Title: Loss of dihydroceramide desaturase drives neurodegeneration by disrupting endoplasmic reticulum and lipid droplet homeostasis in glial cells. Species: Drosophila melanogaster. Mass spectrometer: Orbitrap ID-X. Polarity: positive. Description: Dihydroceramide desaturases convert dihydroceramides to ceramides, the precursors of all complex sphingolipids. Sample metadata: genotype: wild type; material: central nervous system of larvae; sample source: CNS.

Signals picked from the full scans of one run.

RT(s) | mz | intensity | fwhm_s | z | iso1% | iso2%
1131 | 778.536 | 5.8e4 | 1 | - | - | -
1131 | 471.340 | 5.7e4 | 2 | - | - | -
1131 | 659.513 | 5.1e4 | 3 | - | - | -
1131 | 548.517 | 5.0e4 | 48 | - | - | -
1131 | 689.494 | 4.9e4 | 1 | - | - | -
1131 | 877.304 | 4.7e4 | 3 | 1 | 52 | -
1131 | 688.521 | 4.7e4 | 3 | - | - | -
1131 | 562.402 | 4.6e4 | 2 | - | - | -
1131 | 559.393 | 4.6e4 | 6 | 2 | 61 | -
1131 | 608.385 | 4.1e4 | 2 | - | - | -
1131 | 540.535 | 4.0e4 | 9 | - | - | -
1132 | 225.207 | 2.5e5 | 37 | - | - | -
1132 | 848.272 | 1.4e5 | 5 | - | - | -
1132 | 693.564 | 7.2e4 | 2 | 1 | 31 | -
1132 | 946.508 | 7.2e4 | 3 | 1 | 45 | -
1132 | 930.536 | 6.1e4 | 2 | - | - | -
1132 | 534.501 | 5.7e4 | 37 | 1 | 39 | -
1132 | 532.385 | 5.6e4 | 3 | - | - | -
1132 | 974.499 | 5.3e4 | 9 | 1 | 49 | -
1132 | 876.304 | 4.7e4 | 4 | - | - | -
1132 | 571.429 | 4.2e4 | 2 | - | - | -
1132 | 881.624 | 4.1e4 | 3 | - | - | -
1132 | 875.283 | 8.1e4 | 3 | 1 | 76 | 55
1132 | 816.646 | 4.8e4 | 6 | 1 | 72 | -
1136 | 756.590 | 6.5e4 | 5 | 1 | 54 | -
1138 | 887.654 | 4.2e4 | 12 | - | - | -
1142 | 576.466 | 2.1e5 | 2 | 1 | 39 | -
1142 | 632.528 | 1.9e5 | 2 | 1 | 34 | -
1142 | 575.445 | 5.7e4 | 2 | - | - | -
1143 | 1187.352 | 1.9e5 | 5 | 1 | 110 | -
1143 | 578.514 | 4.3e4 | 5 | 1 | 50 | -
1143 | 803.573 | 8.1e4 | 6 | 1 | 32 | -
1144 | 1178.333 | 7.0e4 | 6 | - | - | -
1145 | 887.547 | 7.0e4 | 6 | 1 | 47 | -
1145 | 796.583 | 1.9e5 | 6 | 1 | 48 | 16
1145 | 802.570 | 1.9e5 | 6 | - | - | -
1145 | 693.564 | 7.9e4 | 6 | 1 | 47 | -
1145 | 859.726 | 5.3e4 | 5 | - | - | -
1145 | 845.711 | 5.3e4 | 5 | 1 | 64 | -
1145 | 688.609 | 9.8e4 | 6 | 1 | 44 | -
1145 | 818.565 | 8.4e4 | 5 | 1 | 48 | -
1145 | 716.640 | 8.3e4 | 5 | 1 | 49 | -
1146 | 591.496 | 6.8e4 | 5 | - | - | -
1152 | 619.517 | 7.4e4 | 7 | - | - | -
1152 | 425.215 | 4.2e4 | 111 | - | - | -
1153 | 640.588 | 8.2e4 | 6 | 1 | 40 | -
1153 | 703.493 | 4.9e4 | 6 | - | - | -
1153 | 652.551 | 4.0e4 | 5 | - | - | -
1153 | 612.556 | 3.1e5 | 6 | 1 | 44 | 10
1153 | 679.482 | 9.8e4 | 6 | - | - | -
1153 | 577.519 | 9.3e4 | 6 | - | - | -
1154 | 702.489 | 1.1e5 | 6 | - | - | -
1154 | 633.486 | 6.8e4 | 6 | 1 | 48 | -
1154 | 1212.033 | 6.3e4 | 4 | 1 | 89 | 46
1154 | 1053.331 | 4.1e4 | 6 | 1 | 95 | 86
1154 | 1012.304 | 9.9e4 | 5 | 1 | 92 | 85
1154 | 685.499 | 7.9e4 | 6 | 1 | 45 | -
1154 | 675.470 | 6.3e4 | 6 | 1 | 40 | 35
1154 | 731.518 | 5.6e4 | 6 | - | - | -
1155 | 1039.315 | 7.9e4 | 5 | 1 | 80 | 68
1155 | 578.523 | 4.2e4 | 6 | - | - | -
1159 | 596.598 | 2.9e5 | 7 | 1 | 42 | 8
1160 | 659.501 | 4.8e4 | 5 | 1 | 48 | -
1160 | 643.527 | 2.8e5 | 5 | 1 | 48 | -
1160 | 744.554 | 1.1e5 | 2 | 1 | 45 | -
1160 | 666.603 | 6.8e4 | 4 | 1 | 55 | -
1160 | 742.538 | 6.5e4 | 2 | - | - | -
1160 | 719.541 | 6.2e4 | 2 | - | - | -
1161 | 603.535 | 8.2e4 | 6 | 1 | 34 | -
1161 | 728.505 | 7.9e4 | 6 | - | - | -
1161 | 473.265 | 4.9e4 | 21 | - | - | -
1161 | 754.281 | 7.4e4 | 5 | 1 | 61 | -
1162 | 685.231 | 1.2e5 | 4 | 1 | 48 | -
1162 | 669.179 | 5.0e4 | 6 | 1 | 59 | -
1162 | 740.265 | 2.0e5 | 5 | 1 | 67 | 47
1162 | 711.214 | 1.1e5 | 5 | 1 | 68 | -
1162 | 685.238 | 8.5e4 | 5 | 1 | 68 | -
1162 | 685.168 | 8.3e4 | 6 | 1 | 64 | -
1162 | 686.166 | 7.3e4 | 5 | - | - | -
1166 | 640.624 | 5.2e4 | 7 | 1 | 51 | -
1166 | 548.504 | 6.4e4 | 5 | - | - | -
1169 | 624.236 | 1.1e5 | 6 | 1 | 61 | 34
1170 | 594.582 | 1.7e5 | 6 | - | - | -
1170 | 576.571 | 9.1e4 | 6 | - | - | -
1171 | 616.564 | 7.0e4 | 5 | 1 | 39 | -
1172 | 595.586 | 7.9e4 | 6 | - | - | -
1173 | 305.912 | 4.1e4 | 226 | - | - | -
1173 | 732.553 | 5.9e4 | 6 | 1 | 61 | -
1173 | 531.408 | 2.6e5 | 4 | 1 | 30 | -
1173 | 718.538 | 1.6e5 | 2 | 1 | 46 | -
1173 | 618.513 | 1.3e5 | 3 | 1 | 41 | -
1173 | 758.569 | 1.3e5 | 4 | 1 | 41 | -
1173 | 576.466 | 1.1e5 | 3 | 1 | 32 | -
1173 | 760.585 | 1.1e5 | 2 | 1 | 53 | -
1173 | 716.523 | 1.0e5 | 4 | 1 | 46 | -
1173 | 744.554 | 9.2e4 | 3 | 1 | 55 | -
1173 | 632.528 | 8.2e4 | 3 | - | - | -
1173 | 756.554 | 8.2e4 | 4 | 1 | 42 | -
1173 | 742.538 | 6.5e4 | 3 | 1 | 47 | -
1173 | 730.538 | 6.3e4 | 2 | 1 | 34 | -
1173 | 784.585 | 5.9e4 | 4 | 1 | 49 | -
1173 | 786.601 | 5.5e4 | 2 | 1 | 51 | 24
1173 | 728.559 | 5.2e4 | 2 | 1 | 28 | -
1173 | 553.390 | 4.1e4 | 4 | - | - | -
1174 | 714.507 | 4.5e4 | 5 | 1 | 41 | -
1177 | 949.301 | 1.1e5 | 4 | 1 | 73 | 68
1177 | 923.291 | 1.1e5 | 6 | 1 | 86 | 41
1177 | 922.290 | 1.1e5 | 5 | - | - | -
1177 | 758.606 | 5.0e4 | 6 | - | - | -
1179 | 1261.371 | 1.3e5 | 6 | 1 | 121 | -
1179 | 208.181 | 5.0e4 | 30 | - | - | -
1183 | 618.513 | 6.3e4 | 7 | - | - | -
1183 | 576.466 | 6.1e4 | 8 | - | - | -
1186 | 782.603 | 2.4e5 | 6 | 1 | 46 | 13
1186 | 804.585 | 1.2e5 | 5 | 1 | 54 | 15
1186 | 889.563 | 5.6e4 | 5 | 1 | 49 | -
1187 | 616.583 | 4.6e4 | 8 | - | - | -
1188 | 639.659 | 1.6e5 | 8 | 1 | 24 | -
1188 | 651.651 | 6.8e4 | 7 | 1 | 43 | -
1188 | 615.580 | 9.0e4 | 7 | - | - | -
1192 | 718.538 | 6.9e4 | 2 | - | - | -
1192 | 760.584 | 5.6e4 | 2 | - | - | -
1192 | 716.522 | 4.5e4 | 2 | - | - | -
1194 | 1086.322 | 6.8e4 | 5 | 1 | 92 | 91
1194 | 253.239 | 1.1e5 | 29 | - | - | -
1194 | 1113.333 | 7.0e4 | 4 | 1 | 104 | 99
1198 | 744.671 | 6.4e4 | 7 | 1 | 57 | -
1198 | 721.595 | 7.2e4 | 6 | 1 | 42 | -
1198 | 716.640 | 1.0e5 | 6 | 1 | 43 | -
1203 | 619.527 | 1.3e5 | 5 | 1 | 38 | 11
1203 | 614.572 | 6.5e4 | 6 | - | - | -
1207 | 640.588 | 8.6e4 | 6 | - | - | -
1209 | 645.543 | 8.7e4 | 6 | - | - | -
1209 | 1321.374 | 3.1e5 | 5 | 1 | 114 | -
1210 | 1294.363 | 2.5e5 | 5 | - | - | -
1210 | 1335.389 | 1.4e5 | 5 | 1 | 120 | -
1210 | 1339.388 | 8.1e4 | 5 | 1 | 59 | 34
1210 | 570.444 | 5.7e4 | 6 | 1 | 46 | -
1211 | 1338.389 | 1.3e5 | 6 | - | - | -
1211 | 1300.360 | 5.0e4 | 4 | 1 | 42 | -
1215 | 996.309 | 8.9e4 | 4 | 1 | 90 | -
1215 | 999.308 | 4.3e4 | 5 | 1 | 60 | -
1216 | 1023.320 | 9.6e4 | 5 | 1 | 85 | 78
1217 | 786.253 | 2.3e5 | 5 | 1 | 54 | 40
1217 | 799.248 | 8.0e4 | 5 | 1 | 64 | 47
1217 | 998.308 | 7.7e4 | 5 | - | - | -
1217 | 814.284 | 6.9e4 | 5 | 1 | 69 | 58
1218 | 789.229 | 7.3e4 | 5 | 1 | 34 | -
1220 | 698.255 | 1.9e5 | 5 | 1 | 59 | 40
1220 | 217.105 | 4.6e4 | 103 | - | - | -
1222 | 1410.943 | 4.3e4 | 7 | 1 | 80 | 36
1222 | 531.408 | 1.0e5 | 2 | - | - | -
1222 | 718.538 | 5.2e4 | 2 | 1 | 55 | -
1222 | 632.528 | 4.2e4 | 2 | - | - | -
1222 | 760.584 | 4.1e4 | 6 | 1 | 39 | -
1223 | 288.922 | 6.2e4 | 226 | - | - | -
1226 | 968.885 | 4.9e4 | 6 | 1 | 57 | 31
1227 | 1188.353 | 5.4e4 | 4 | 1 | 90 | 55
1227 | 1161.342 | 4.6e4 | 5 | 1 | 87 | -
1228 | 624.629 | 3.1e5 | 6 | 1 | 40 | -
1228 | 1436.958 | 9.2e4 | 7 | 1 | 84 | 44
1228 | 940.854 | 4.9e4 | 6 | 1 | 65 | -
1228 | 1187.352 | 4.4e4 | 5 | - | - | -
1231 | 618.513 | 5.1e4 | 3 | 1 | 40 | -
1231 | 531.408 | 9.7e4 | 2 | 1 | 23 | -
1235 | 1462.973 | 6.6e4 | 6 | 1 | 82 | -
1237 | 1368.381 | 2.1e5 | 5 | - | - | -
1237 | 1413.406 | 8.6e4 | 5 | 1 | 56 | 31
1238 | 1369.382 | 2.9e5 | 5 | 1 | 109 | 86
1238 | 1395.392 | 2.4e5 | 5 | 1 | 132 | -
1238 | 1409.408 | 1.0e5 | 5 | 1 | 139 | -
1240 | 1387.946 | 6.2e4 | 8 | 1 | 56 | -
1241 | 1386.942 | 9.0e4 | 7 | - | - | -
1241 | 744.592 | 5.7e4 | 6 | 1 | 56 | -
1242 | 531.408 | 1.3e5 | 3 | 1 | 39 | -
1242 | 618.513 | 8.5e4 | 3 | - | - | -
1242 | 718.538 | 6.2e4 | 2 | - | - | -
1242 | 576.466 | 4.8e4 | 3 | - | - | -
1242 | 758.569 | 4.4e4 | 3 | 1 | 34 | -
1242 | 632.528 | 4.4e4 | 3 | - | - | -
1246 | 1418.916 | 6.7e4 | 7 | 1 | 44 | -
1247 | 1412.958 | 2.2e5 | 8 | 1 | 88 | 44
1248 | 1417.913 | 7.8e4 | 7 | - | - | -
1248 | 1070.327 | 6.0e4 | 4 | 1 | 106 | 80
1248 | 1097.338 | 5.5e4 | 5 | 1 | 92 | 95
1251 | 642.603 | 1.7e5 | 4 | 1 | 34 | -
1251 | 618.513 | 1.0e5 | 2 | - | - | -
1251 | 624.640 | 9.8e4 | 11 | 1 | 46 | -
1251 | 707.491 | 8.4e4 | 10 | 1 | 56 | -
1251 | 531.408 | 7.6e4 | 2 | - | - | -
1251 | 753.568 | 5.7e4 | 8 | - | - | -
1251 | 576.466 | 4.7e4 | 4 | - | - | -
1251 | 718.538 | 4.4e4 | 3 | 1 | 59 | -
1251 | 681.483 | 8.5e4 | 9 | - | - | -
1251 | 341.305 | 4.3e4 | 4 | - | - | -
1251 | 750.407 | 7.7e4 | 8 | 1 | 53 | 49
1251 | 737.546 | 6.4e4 | 10 | 1 | 31 | -
1251 | 778.590 | 5.1e4 | 7 | 1 | 54 | -
1252 | 1443.929 | 9.6e4 | 6 | 1 | 73 | 46
1252 | 710.518 | 6.8e4 | 9 | 1 | 15 | -
